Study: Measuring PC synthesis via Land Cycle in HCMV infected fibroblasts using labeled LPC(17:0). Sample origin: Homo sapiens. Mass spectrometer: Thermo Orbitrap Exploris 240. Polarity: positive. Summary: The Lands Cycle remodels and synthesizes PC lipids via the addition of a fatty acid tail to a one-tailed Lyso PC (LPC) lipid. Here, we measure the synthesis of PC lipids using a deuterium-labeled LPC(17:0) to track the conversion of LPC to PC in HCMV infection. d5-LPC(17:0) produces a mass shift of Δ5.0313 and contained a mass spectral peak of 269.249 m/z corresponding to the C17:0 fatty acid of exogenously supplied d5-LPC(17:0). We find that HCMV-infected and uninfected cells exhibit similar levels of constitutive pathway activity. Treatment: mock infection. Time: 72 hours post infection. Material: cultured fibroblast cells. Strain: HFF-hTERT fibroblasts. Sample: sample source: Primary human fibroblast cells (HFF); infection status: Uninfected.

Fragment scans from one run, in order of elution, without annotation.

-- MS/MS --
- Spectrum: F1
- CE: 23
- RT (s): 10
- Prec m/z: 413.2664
> 109.844 = 19
> 204.858 = 20
> 229.266 = 20
> 325.253 = 18
> 413.265 = 100

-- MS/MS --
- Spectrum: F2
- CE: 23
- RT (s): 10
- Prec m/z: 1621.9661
> 154.603 = 9
> 156.090 = 11
> 175.424 = 11
> 266.628 = 11
> 507.704 = 12
> 562.168 = 11
> 614.584 = 12
> 1621.965 = 100

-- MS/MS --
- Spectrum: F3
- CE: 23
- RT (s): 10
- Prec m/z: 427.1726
> 53.043 = 16
> 68.908 = 18
> 127.027 = 15
> 128.831 = 15
> 142.926 = 15
> 264.182 = 17
> 309.327 = 15
> 354.346 = 16
> 368.823 = 18
> 427.174 = 100

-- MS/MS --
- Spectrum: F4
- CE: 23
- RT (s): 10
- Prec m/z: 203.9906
> 75.982 = 13
> 81.926 = 13
> 147.969 = 14
> 203.991 = 100

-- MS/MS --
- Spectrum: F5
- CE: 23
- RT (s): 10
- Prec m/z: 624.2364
> 71.977 = 98
> 75.904 = 89
> 83.014 = 93
> 159.135 = 94
> 171.935 = 88
> 261.264 = 88
> 422.055 = 100
> 495.967 = 93

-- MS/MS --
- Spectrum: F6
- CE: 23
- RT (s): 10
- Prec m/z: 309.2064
> 106.138 = 76
> 173.851 = 100
> 203.071 = 94
> 223.035 = 80

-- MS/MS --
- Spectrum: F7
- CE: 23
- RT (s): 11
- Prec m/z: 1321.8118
> 347.421 = 93
> 452.374 = 81
> 805.946 = 100
> 957.132 = 77
> 1274.682 = 90

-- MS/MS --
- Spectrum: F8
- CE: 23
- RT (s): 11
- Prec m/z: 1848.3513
> 196.928 = 83
> 200.438 = 83
> 201.715 = 96
> 288.077 = 92
> 377.769 = 100
> 589.387 = 96
> 845.351 = 90
> 1371.733 = 99
> 1710.798 = 98

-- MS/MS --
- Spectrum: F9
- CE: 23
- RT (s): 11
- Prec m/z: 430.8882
> 74.076 = 57
> 251.870 = 53
> 361.024 = 100
> 365.664 = 60

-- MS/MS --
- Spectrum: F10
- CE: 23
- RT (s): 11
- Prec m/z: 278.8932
> 54.059 = 88
> 103.882 = 100

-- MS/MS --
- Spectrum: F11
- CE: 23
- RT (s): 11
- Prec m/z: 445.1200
> 55.921 = 32
> 174.002 = 34
> 196.075 = 31
> 359.029 = 100
> 411.504 = 34

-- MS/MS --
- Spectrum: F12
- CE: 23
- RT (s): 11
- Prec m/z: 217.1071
> 55.085 = 18
> 107.999 = 18
> 127.121 = 18
> 141.076 = 20
> 155.071 = 19
> 169.962 = 18
> 192.911 = 20
> 217.106 = 100

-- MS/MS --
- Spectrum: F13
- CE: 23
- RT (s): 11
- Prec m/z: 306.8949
> 80.113 = 97
> 138.165 = 100
> 250.136 = 92
> 265.778 = 90
> 273.708 = 88

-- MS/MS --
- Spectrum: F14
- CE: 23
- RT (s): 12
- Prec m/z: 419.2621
> 88.978 = 100
> 119.073 = 85
> 225.887 = 96
> 330.016 = 94

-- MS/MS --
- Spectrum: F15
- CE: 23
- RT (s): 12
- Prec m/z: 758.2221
> 167.056 = 10
> 221.084 = 13
> 239.095 = 20
> 281.051 = 32
> 299.062 = 100
> 355.069 = 44
> 359.029 = 37
> 415.036 = 41
> 429.089 = 63
> 503.107 = 60

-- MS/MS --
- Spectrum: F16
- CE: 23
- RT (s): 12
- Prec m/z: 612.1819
> 188.886 = 9
> 220.013 = 9
> 239.095 = 15
> 299.061 = 13
> 355.069 = 64
> 356.071 = 44
> 357.068 = 100
> 362.763 = 8
> 437.264 = 9
> 612.182 = 16

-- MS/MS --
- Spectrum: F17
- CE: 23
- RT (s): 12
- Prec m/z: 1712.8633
> 163.729 = 92
> 318.265 = 97
> 370.821 = 82
> 512.253 = 80
> 791.986 = 100
> 829.038 = 85
> 915.490 = 90
> 1249.702 = 87
> 1690.570 = 98

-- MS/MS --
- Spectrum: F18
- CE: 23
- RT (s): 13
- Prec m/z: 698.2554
> 147.944 = 27
> 221.085 = 62
> 239.095 = 77
> 291.805 = 30
> 295.103 = 100
> 369.122 = 86
> 441.179 = 28
> 524.723 = 34

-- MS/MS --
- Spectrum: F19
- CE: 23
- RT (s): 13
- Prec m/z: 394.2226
> 57.890 = 82
> 63.896 = 79
> 124.869 = 100
> 129.141 = 92
> 353.107 = 99

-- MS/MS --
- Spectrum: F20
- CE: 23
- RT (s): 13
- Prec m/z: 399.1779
> 190.772 = 2
> 193.037 = 3
> 236.895 = 2
> 286.218 = 3
> 295.978 = 3
> 329.696 = 3
> 399.178 = 100

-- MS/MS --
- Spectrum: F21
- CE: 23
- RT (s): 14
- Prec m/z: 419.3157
> 52.978 = 86
> 81.008 = 98
> 92.078 = 95
> 105.146 = 92
> 121.055 = 86
> 256.253 = 86
> 284.091 = 76
> 322.277 = 100

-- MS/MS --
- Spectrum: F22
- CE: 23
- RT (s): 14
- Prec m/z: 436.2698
> 60.918 = 82
> 83.080 = 98
> 105.946 = 100
> 163.909 = 82
> 314.893 = 90
> 399.200 = 86

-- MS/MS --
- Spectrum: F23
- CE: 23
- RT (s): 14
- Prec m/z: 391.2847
> 58.025 = 92
> 88.978 = 90
> 106.904 = 86
> 202.941 = 100
> 240.014 = 90
> 281.259 = 88

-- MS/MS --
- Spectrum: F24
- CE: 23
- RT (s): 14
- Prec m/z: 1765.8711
> 225.342 = 80
> 237.164 = 88
> 239.720 = 91
> 251.975 = 99
> 923.248 = 100

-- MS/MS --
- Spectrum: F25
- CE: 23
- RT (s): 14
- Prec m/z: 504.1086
> 111.094 = 60
> 176.127 = 49
> 200.134 = 48
> 300.062 = 75
> 416.038 = 100

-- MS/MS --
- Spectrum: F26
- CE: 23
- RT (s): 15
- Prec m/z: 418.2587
> 58.999 = 95
> 82.049 = 80
> 260.205 = 100
> 308.992 = 88

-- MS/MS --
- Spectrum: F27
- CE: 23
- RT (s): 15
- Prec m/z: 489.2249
> 82.099 = 10
> 127.967 = 7
> 371.058 = 8
> 489.225 = 100

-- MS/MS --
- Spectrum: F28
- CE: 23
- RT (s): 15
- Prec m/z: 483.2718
> 62.990 = 73
> 88.978 = 100
> 122.007 = 72
> 183.234 = 80

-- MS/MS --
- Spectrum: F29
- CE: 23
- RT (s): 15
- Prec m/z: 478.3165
> 75.988 = 80
> 100.017 = 88
> 104.890 = 85
> 149.170 = 100
> 177.959 = 87
> 419.904 = 81

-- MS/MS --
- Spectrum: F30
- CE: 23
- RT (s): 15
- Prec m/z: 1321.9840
> 168.837 = 12
> 192.070 = 10
> 217.972 = 13
> 363.780 = 11
> 607.402 = 10
> 607.473 = 10
> 755.291 = 12
> 789.574 = 11
> 1321.986 = 100

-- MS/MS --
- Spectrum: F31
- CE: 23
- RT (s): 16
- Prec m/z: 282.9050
> 88.979 = 100
> 196.958 = 88
> 277.235 = 81

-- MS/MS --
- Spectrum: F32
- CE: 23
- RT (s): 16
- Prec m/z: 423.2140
> 54.970 = 8
> 67.037 = 6
> 169.148 = 7
> 203.085 = 32
> 206.861 = 6
> 317.312 = 8
> 332.868 = 8
> 423.214 = 100

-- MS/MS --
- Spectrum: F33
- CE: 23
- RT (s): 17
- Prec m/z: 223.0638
> 85.920 = 12
> 101.989 = 15
> 140.178 = 12
> 207.033 = 16
> 223.064 = 100

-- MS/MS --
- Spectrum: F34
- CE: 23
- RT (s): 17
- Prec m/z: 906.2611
> 107.967 = 47
> 173.804 = 38
> 227.155 = 31
> 239.095 = 46
> 332.384 = 33
> 355.071 = 100
> 429.088 = 80
> 493.984 = 33
> 528.522 = 34
> 583.343 = 33

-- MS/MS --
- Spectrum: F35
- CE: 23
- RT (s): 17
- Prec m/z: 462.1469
> 106.033 = 83
> 122.020 = 90
> 127.924 = 80
> 134.943 = 100
> 158.864 = 89
> 194.214 = 88
> 216.037 = 91
> 386.381 = 98
> 416.481 = 81

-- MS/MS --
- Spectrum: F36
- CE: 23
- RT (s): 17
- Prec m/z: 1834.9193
> 157.575 = 87
> 189.707 = 91
> 201.189 = 100

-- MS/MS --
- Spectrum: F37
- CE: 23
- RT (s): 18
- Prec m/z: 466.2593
> 101.923 = 84
> 108.134 = 97
> 159.952 = 84
> 214.773 = 80
> 256.004 = 93
> 315.100 = 91
> 338.007 = 82
> 462.788 = 100

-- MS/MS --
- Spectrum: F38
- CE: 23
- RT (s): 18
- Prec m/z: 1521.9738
> 181.594 = 9
> 223.961 = 9
> 230.191 = 9
> 402.673 = 9
> 753.116 = 9
> 1010.335 = 11
> 1020.510 = 10
> 1287.199 = 12
> 1319.146 = 11
> 1521.967 = 100

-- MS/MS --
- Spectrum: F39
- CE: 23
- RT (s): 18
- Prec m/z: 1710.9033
> 272.989 = 100
> 538.961 = 96
> 556.455 = 100
> 855.060 = 96
> 1408.430 = 100

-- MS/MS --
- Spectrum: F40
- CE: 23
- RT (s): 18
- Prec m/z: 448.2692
> 111.981 = 100
> 132.139 = 81
> 232.806 = 88
> 366.897 = 85
> 424.650 = 93
> 445.041 = 99

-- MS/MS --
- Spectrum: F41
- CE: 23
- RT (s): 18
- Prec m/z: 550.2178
> 69.946 = 84
> 203.071 = 91
> 203.797 = 98
> 528.708 = 100
> 541.236 = 93

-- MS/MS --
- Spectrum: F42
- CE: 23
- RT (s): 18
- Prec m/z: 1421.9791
> 159.185 = 9
> 324.865 = 9
> 406.249 = 9
> 614.245 = 8
> 785.769 = 9
> 827.124 = 8
> 952.455 = 8
> 985.019 = 10
> 1231.065 = 9
> 1421.975 = 100

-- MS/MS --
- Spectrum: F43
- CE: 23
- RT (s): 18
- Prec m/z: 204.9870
> 88.978 = 18
> 102.941 = 10
> 178.930 = 11
> 204.987 = 100

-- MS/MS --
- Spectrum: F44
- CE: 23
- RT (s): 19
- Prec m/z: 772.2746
> 100.910 = 65
> 184.925 = 64
> 185.926 = 66
> 191.116 = 74
> 221.108 = 63
> 239.095 = 100
> 341.389 = 74
> 415.405 = 73
> 432.951 = 72
> 726.560 = 76

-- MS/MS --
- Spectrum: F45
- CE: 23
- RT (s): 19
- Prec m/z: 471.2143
> 374.267 = 17
> 404.294 = 16
> 407.033 = 19
> 471.213 = 100

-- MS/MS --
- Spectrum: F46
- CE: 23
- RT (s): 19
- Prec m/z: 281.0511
> 75.092 = 32
> 118.023 = 30
> 131.019 = 32
> 217.124 = 28
> 250.752 = 30
> 281.051 = 100

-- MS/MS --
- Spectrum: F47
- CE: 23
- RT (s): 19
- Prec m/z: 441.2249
> 61.999 = 4
> 353.979 = 5
> 441.224 = 100

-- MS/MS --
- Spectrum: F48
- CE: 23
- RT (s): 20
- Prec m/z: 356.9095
> 170.806 = 80
> 256.737 = 83
> 287.006 = 100

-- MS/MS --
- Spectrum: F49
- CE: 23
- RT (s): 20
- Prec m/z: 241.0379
> 51.342 = 81
> 52.210 = 100
> 58.379 = 77
> 65.993 = 92
> 74.648 = 91
> 136.937 = 89
> 150.543 = 74
> 163.828 = 79
> 166.614 = 75
> 219.523 = 90

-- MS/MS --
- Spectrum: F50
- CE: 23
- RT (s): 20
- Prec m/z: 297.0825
> 90.908 = 100
> 164.175 = 82
> 177.877 = 87

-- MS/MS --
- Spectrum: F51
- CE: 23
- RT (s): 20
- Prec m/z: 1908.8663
> 193.046 = 21
> 200.030 = 23
> 203.085 = 100
> 310.604 = 25
> 375.890 = 22
> 429.468 = 24
> 1349.142 = 24

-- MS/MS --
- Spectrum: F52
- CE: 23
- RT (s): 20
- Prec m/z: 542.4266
> 72.216 = 93
> 72.325 = 87
> 73.335 = 82
> 75.898 = 83
> 83.061 = 85
> 116.490 = 100
> 179.421 = 90
> 416.440 = 93

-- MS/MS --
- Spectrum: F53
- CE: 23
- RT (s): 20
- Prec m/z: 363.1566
> 74.007 = 24
> 104.114 = 25
> 112.906 = 29
> 233.055 = 39
> 314.295 = 24
> 363.157 = 100

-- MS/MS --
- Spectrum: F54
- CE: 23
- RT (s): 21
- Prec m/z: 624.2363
> 133.870 = 57
> 193.946 = 65
> 221.084 = 90
> 239.094 = 79
> 295.102 = 100
> 307.306 = 57
> 463.757 = 57
> 481.308 = 57
> 572.052 = 57
> 596.284 = 64

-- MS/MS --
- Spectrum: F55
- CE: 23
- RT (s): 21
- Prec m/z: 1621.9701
> 178.181 = 11
> 216.550 = 10
> 270.991 = 10
> 341.747 = 11
> 361.146 = 12
> 536.297 = 11
> 592.945 = 11
> 823.227 = 12
> 1194.397 = 14
> 1621.966 = 100

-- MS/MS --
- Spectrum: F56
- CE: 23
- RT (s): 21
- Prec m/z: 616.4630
> 67.050 = 84
> 75.105 = 100
> 86.903 = 94
> 164.105 = 85
> 224.806 = 93
> 227.745 = 92
> 317.034 = 92
> 334.655 = 86
> 422.057 = 92
> 571.850 = 92

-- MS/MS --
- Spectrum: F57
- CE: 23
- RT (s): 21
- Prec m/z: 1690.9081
> 158.257 = 82
> 178.766 = 86
> 195.245 = 95
> 299.212 = 86
> 307.717 = 84
> 313.905 = 99
> 568.696 = 91
> 918.016 = 96
> 1176.250 = 100

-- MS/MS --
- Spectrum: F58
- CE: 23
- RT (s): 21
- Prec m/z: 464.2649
> 75.061 = 78
> 106.107 = 86
> 112.049 = 92
> 219.067 = 79
> 378.384 = 90
> 395.957 = 92
> 404.080 = 89
> 451.947 = 100

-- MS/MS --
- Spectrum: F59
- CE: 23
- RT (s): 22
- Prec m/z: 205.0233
> 88.978 = 15
> 111.036 = 8
> 190.854 = 8
> 205.023 = 100

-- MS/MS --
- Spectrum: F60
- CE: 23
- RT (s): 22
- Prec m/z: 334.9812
> 119.040 = 100
> 148.000 = 75
> 186.802 = 79
> 235.277 = 77

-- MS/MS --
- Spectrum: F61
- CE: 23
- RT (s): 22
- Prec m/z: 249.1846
> 53.917 = 21
> 92.912 = 22
> 101.105 = 24
> 118.895 = 21
> 249.184 = 100

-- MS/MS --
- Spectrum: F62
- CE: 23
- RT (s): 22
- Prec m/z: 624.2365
> 92.979 = 89
> 292.066 = 87
> 376.691 = 90
> 586.997 = 100

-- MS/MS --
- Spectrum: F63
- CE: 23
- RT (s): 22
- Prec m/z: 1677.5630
> 155.375 = 73
> 474.856 = 71
> 480.478 = 77
> 823.339 = 86
> 1016.172 = 100
> 1351.838 = 95

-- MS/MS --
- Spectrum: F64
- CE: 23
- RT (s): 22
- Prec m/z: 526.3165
> 58.053 = 72
> 58.893 = 70
> 120.871 = 74
> 131.057 = 77
> 232.120 = 78
> 245.119 = 89
> 262.957 = 100
> 302.016 = 72
> 426.264 = 70
> 493.361 = 77

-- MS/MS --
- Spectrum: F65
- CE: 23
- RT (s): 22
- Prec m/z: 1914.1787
> 158.652 = 97
> 287.074 = 100
> 985.235 = 91

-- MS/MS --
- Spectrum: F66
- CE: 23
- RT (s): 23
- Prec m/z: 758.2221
> 167.056 = 10
> 221.084 = 11
> 239.095 = 18
> 281.051 = 27
> 299.062 = 100
> 355.070 = 40
> 359.028 = 39
> 415.036 = 37
> 429.089 = 60
> 503.108 = 58

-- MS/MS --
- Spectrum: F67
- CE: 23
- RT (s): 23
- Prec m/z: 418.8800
> 55.079 = 89
> 98.895 = 90
> 109.020 = 91
> 160.058 = 99
> 244.216 = 82
> 262.319 = 89
> 384.395 = 100

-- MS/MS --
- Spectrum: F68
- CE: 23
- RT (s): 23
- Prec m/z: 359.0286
> 51.897 = 81
> 69.605 = 87
> 73.713 = 88
> 82.792 = 96
> 98.294 = 82
> 99.570 = 81
> 102.849 = 81
> 181.263 = 100
> 206.144 = 92
> 307.529 = 79

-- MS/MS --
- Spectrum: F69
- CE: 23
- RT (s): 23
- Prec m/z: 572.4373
> 85.963 = 72
> 88.978 = 100
> 170.073 = 81
> 295.334 = 81
> 464.260 = 74
> 469.366 = 75

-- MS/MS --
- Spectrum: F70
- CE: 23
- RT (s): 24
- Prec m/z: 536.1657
> 117.900 = 21
> 199.004 = 23
> 281.051 = 29
> 299.062 = 100
> 345.068 = 22
> 376.367 = 20
> 415.037 = 80
> 503.107 = 36

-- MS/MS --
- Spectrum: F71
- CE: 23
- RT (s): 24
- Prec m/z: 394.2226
> 67.898 = 88
> 69.058 = 95
> 103.083 = 90
> 288.903 = 100
> 323.292 = 91
> 390.865 = 93

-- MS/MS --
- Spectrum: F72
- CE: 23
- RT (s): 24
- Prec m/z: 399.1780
> 211.128 = 3
> 271.850 = 3
> 384.818 = 3
> 399.177 = 100

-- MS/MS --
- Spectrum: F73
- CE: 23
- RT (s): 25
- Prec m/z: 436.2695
> 60.089 = 81
> 61.036 = 83
> 64.090 = 91
> 84.966 = 78
> 189.227 = 100
> 351.046 = 78
> 359.992 = 85
> 400.055 = 90

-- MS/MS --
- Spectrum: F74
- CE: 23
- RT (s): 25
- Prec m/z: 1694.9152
> 194.934 = 67
> 261.000 = 66
> 575.962 = 77
> 1374.225 = 72
> 1391.568 = 100
> 1492.805 = 83
> 1527.978 = 73
> 1597.341 = 79

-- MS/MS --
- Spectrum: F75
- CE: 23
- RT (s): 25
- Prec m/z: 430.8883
> 87.092 = 23
> 175.964 = 25
> 193.131 = 22
> 223.847 = 24
> 268.155 = 26
> 343.018 = 28
> 360.029 = 41
> 361.027 = 100

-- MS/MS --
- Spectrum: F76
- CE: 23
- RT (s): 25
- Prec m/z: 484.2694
> 52.895 = 37
> 70.661 = 42
> 90.581 = 46
> 93.437 = 40
> 100.833 = 38
> 101.084 = 34
> 119.656 = 43
> 177.462 = 46
> 393.576 = 40
> 484.276 = 100

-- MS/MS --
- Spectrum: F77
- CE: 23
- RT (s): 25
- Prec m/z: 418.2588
> 51.357 = 85
> 69.997 = 100
> 81.767 = 85
> 104.801 = 86
> 138.252 = 88
> 187.474 = 79
> 216.384 = 79
> 238.647 = 80
> 325.598 = 87
> 412.548 = 84

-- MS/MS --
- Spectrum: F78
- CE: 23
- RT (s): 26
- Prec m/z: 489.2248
> 62.994 = 9
> 116.911 = 8
> 141.872 = 7
> 182.207 = 8
> 284.987 = 8
> 307.070 = 7
> 383.801 = 8
> 400.987 = 12
> 418.997 = 9
> 489.224 = 100

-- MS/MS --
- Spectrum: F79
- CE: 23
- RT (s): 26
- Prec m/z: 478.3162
> 62.790 = 88
> 67.574 = 89
> 68.322 = 100
> 81.019 = 79
> 81.379 = 88
> 90.299 = 77
> 105.363 = 95
> 169.494 = 86
> 190.755 = 97
> 225.618 = 84

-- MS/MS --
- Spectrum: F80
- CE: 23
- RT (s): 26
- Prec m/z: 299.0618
> 130.099 = 31
> 131.897 = 32
> 155.071 = 31
> 175.046 = 35
> 225.128 = 46
> 299.062 = 100

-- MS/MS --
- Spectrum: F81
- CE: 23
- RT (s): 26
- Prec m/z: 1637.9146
> 150.826 = 79
> 153.312 = 91
> 153.490 = 72
> 195.088 = 73
> 213.078 = 67
> 226.273 = 68
> 226.426 = 70
> 235.908 = 73
> 1112.736 = 100

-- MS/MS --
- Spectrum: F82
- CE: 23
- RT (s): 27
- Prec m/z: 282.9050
> 60.242 = 100
> 79.184 = 99

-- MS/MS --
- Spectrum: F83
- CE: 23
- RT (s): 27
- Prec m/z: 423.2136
> 60.998 = 8
> 126.986 = 9
> 235.013 = 8
> 333.186 = 9
> 383.295 = 8
> 423.215 = 100

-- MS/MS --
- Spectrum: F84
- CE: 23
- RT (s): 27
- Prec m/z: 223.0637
> 50.924 = 10
> 67.002 = 10
> 111.891 = 10
> 118.931 = 11
> 122.012 = 9
> 161.815 = 9
> 206.152 = 11
> 223.064 = 100

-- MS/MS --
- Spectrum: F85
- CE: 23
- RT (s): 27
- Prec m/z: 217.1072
> 81.068 = 15
> 115.102 = 16
> 155.070 = 21
> 202.066 = 29
> 217.106 = 100

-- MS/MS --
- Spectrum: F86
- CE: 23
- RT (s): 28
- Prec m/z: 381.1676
> 56.032 = 6
> 83.988 = 5
> 208.049 = 5
> 288.850 = 6
> 305.231 = 5
> 381.167 = 100

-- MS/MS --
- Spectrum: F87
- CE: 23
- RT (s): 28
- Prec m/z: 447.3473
> 93.953 = 78
> 106.055 = 100
> 321.959 = 94
> 429.146 = 87

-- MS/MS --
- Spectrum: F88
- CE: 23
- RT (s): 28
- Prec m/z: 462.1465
> 76.913 = 71
> 228.939 = 67
> 274.128 = 71
> 333.674 = 72
> 454.448 = 100
> 455.281 = 82

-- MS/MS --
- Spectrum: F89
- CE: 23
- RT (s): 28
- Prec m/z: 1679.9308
> 202.089 = 100
> 204.553 = 57
> 288.489 = 68
> 532.107 = 54
> 590.154 = 55
> 700.938 = 54
> 703.712 = 52
> 747.133 = 58
> 1564.715 = 66
> 1661.094 = 56

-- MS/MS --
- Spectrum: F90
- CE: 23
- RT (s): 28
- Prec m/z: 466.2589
> 54.908 = 83
> 130.967 = 78
> 216.008 = 78
> 236.170 = 81
> 249.884 = 78
> 250.269 = 100
> 279.860 = 84
> 385.066 = 76

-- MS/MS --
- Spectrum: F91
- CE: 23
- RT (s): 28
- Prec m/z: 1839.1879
> 472.449 = 100
> 494.227 = 93
> 559.194 = 89
> 745.968 = 86
> 879.731 = 99
> 1742.185 = 97

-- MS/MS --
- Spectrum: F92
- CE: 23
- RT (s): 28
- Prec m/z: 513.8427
> 57.618 = 84
> 64.168 = 69
> 73.790 = 77
> 84.069 = 100
> 123.506 = 80
> 138.947 = 85
> 353.567 = 72
> 449.328 = 81

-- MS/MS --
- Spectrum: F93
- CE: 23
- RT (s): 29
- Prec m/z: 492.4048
> 140.786 = 93
> 172.023 = 94
> 184.537 = 100
> 210.729 = 97

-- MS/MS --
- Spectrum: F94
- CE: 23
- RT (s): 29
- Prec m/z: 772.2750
> 104.986 = 80
> 129.946 = 84
> 183.855 = 83
> 295.104 = 80
> 369.121 = 93
> 435.458 = 100
> 482.829 = 85
> 506.710 = 82
> 543.817 = 88
> 578.931 = 84

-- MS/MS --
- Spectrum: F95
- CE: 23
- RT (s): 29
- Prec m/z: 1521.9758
> 165.037 = 11
> 324.727 = 10
> 708.368 = 13
> 1268.153 = 12
> 1444.770 = 13
> 1456.867 = 12
> 1521.967 = 100

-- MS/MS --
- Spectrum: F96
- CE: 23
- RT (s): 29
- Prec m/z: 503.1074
> 56.050 = 21
> 157.113 = 18
> 167.055 = 38
> 281.051 = 28
> 299.062 = 100
> 327.375 = 20
> 359.028 = 22
> 415.036 = 61
> 483.027 = 20
> 503.108 = 26

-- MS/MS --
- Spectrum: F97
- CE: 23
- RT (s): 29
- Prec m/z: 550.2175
> 82.887 = 100
> 109.938 = 78
> 116.891 = 88
> 123.964 = 77
> 160.814 = 87
> 237.022 = 88
> 372.784 = 93

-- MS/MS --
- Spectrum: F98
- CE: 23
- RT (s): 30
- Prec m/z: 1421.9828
> 606.430 = 8
> 724.193 = 12
> 1219.932 = 9
> 1224.550 = 9
> 1355.496 = 9
> 1421.980 = 100

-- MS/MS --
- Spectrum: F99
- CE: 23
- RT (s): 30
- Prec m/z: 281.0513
> 51.342 = 38
> 52.887 = 30
> 53.896 = 34
> 76.684 = 38
> 103.160 = 35
> 119.577 = 39
> 128.215 = 30
> 164.714 = 36
> 248.518 = 35
> 281.052 = 100

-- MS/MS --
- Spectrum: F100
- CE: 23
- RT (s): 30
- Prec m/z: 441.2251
> 52.010 = 4
> 67.957 = 3
> 126.954 = 4
> 151.943 = 3
> 371.243 = 4
> 378.432 = 4
> 432.706 = 4
> 441.225 = 100

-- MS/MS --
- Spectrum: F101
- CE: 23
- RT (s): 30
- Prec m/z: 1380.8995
> 161.804 = 74
> 167.986 = 75
> 172.997 = 81
> 227.125 = 77
> 360.978 = 76
> 416.881 = 100
> 712.421 = 79
> 1116.347 = 86
> 1168.127 = 97
> 1187.024 = 77

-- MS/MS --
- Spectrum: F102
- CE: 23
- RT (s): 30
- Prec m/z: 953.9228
> 107.967 = 100
> 165.832 = 100
> 206.001 = 74
> 208.891 = 87
> 235.255 = 78
> 247.144 = 96
> 527.910 = 97
> 901.888 = 87

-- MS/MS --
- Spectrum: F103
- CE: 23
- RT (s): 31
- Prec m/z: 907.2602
> 161.139 = 87
> 227.024 = 90
> 355.070 = 100
> 429.089 = 81
> 846.598 = 83
> 873.223 = 80

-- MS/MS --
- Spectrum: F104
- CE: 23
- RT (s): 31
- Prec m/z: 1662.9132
> 253.086 = 64
> 334.915 = 75
> 334.943 = 64
> 373.909 = 71
> 564.089 = 69
> 1033.392 = 100
> 1198.455 = 82
> 1489.845 = 83

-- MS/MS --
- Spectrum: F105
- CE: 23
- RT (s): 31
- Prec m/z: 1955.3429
> 163.059 = 52
> 202.089 = 100
> 252.495 = 58
> 354.887 = 56
> 378.193 = 52
> 398.491 = 50
> 610.539 = 50
> 622.476 = 51
> 1394.109 = 57
> 1823.381 = 58

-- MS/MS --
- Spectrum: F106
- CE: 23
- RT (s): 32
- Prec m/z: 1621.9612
> 171.916 = 11
> 405.525 = 12
> 434.638 = 11
> 499.121 = 11
> 636.278 = 12
> 677.520 = 12
> 986.350 = 11
> 1344.711 = 12
> 1431.374 = 15
> 1621.957 = 100

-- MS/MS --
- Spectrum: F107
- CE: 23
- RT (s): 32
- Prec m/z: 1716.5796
> 201.036 = 60
> 202.089 = 100
> 296.961 = 56
> 316.008 = 52
> 412.493 = 54
> 472.119 = 60

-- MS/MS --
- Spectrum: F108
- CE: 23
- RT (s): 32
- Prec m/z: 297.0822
> 79.916 = 100
> 126.000 = 95
> 171.847 = 99
> 217.967 = 94

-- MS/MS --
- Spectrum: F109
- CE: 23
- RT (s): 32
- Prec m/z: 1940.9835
> 236.836 = 98
> 275.290 = 90
> 335.613 = 89
> 562.031 = 85
> 594.427 = 92
> 775.051 = 96
> 1165.251 = 90
> 1911.973 = 100

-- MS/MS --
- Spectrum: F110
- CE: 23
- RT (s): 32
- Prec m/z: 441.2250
> 60.738 = 86
> 70.185 = 83
> 71.797 = 81
> 72.985 = 75
> 101.475 = 69
> 142.126 = 88
> 269.319 = 86
> 313.532 = 77
> 349.499 = 100

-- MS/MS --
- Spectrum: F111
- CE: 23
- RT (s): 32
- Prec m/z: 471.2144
> 54.637 = 18
> 116.505 = 20
> 123.482 = 19
> 139.220 = 20
> 144.214 = 18
> 150.538 = 20
> 310.035 = 21
> 367.641 = 20
> 428.959 = 23
> 471.214 = 100

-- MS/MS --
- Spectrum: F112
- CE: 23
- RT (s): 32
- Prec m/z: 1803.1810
> 242.752 = 79
> 352.233 = 84
> 407.279 = 83
> 455.129 = 84
> 704.941 = 94
> 1045.719 = 82
> 1302.012 = 100
> 1372.008 = 88

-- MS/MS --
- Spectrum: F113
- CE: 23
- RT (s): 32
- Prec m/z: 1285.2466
> 169.015 = 87
> 198.025 = 86
> 237.066 = 77
> 275.983 = 93
> 672.850 = 93
> 731.911 = 72
> 892.771 = 100
> 1002.616 = 88

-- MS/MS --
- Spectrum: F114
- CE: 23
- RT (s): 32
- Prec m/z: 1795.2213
> 152.103 = 76
> 153.460 = 75
> 214.609 = 85
> 225.405 = 75
> 405.124 = 72
> 478.583 = 76
> 504.347 = 86
> 852.217 = 79
> 1348.833 = 90
> 1679.434 = 100

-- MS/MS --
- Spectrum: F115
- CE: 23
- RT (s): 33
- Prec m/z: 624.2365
> 76.929 = 61
> 239.095 = 69
> 247.784 = 66
> 273.102 = 66
> 295.103 = 100
> 369.124 = 93
> 386.293 = 61
> 418.267 = 56
> 561.246 = 74
> 606.728 = 59

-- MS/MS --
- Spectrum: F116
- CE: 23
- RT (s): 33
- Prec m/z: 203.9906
> 63.059 = 13
> 76.109 = 13
> 203.991 = 100

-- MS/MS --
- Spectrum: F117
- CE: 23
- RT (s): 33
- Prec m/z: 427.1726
> 63.063 = 15
> 135.966 = 18
> 148.003 = 14
> 161.156 = 14
> 425.455 = 16
> 427.173 = 100

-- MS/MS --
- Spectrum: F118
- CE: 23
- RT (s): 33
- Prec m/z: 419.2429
> 56.917 = 83
> 80.107 = 82
> 88.978 = 93
> 122.833 = 90
> 215.820 = 95
> 282.275 = 100
> 347.956 = 98
> 356.228 = 80
> 403.159 = 85
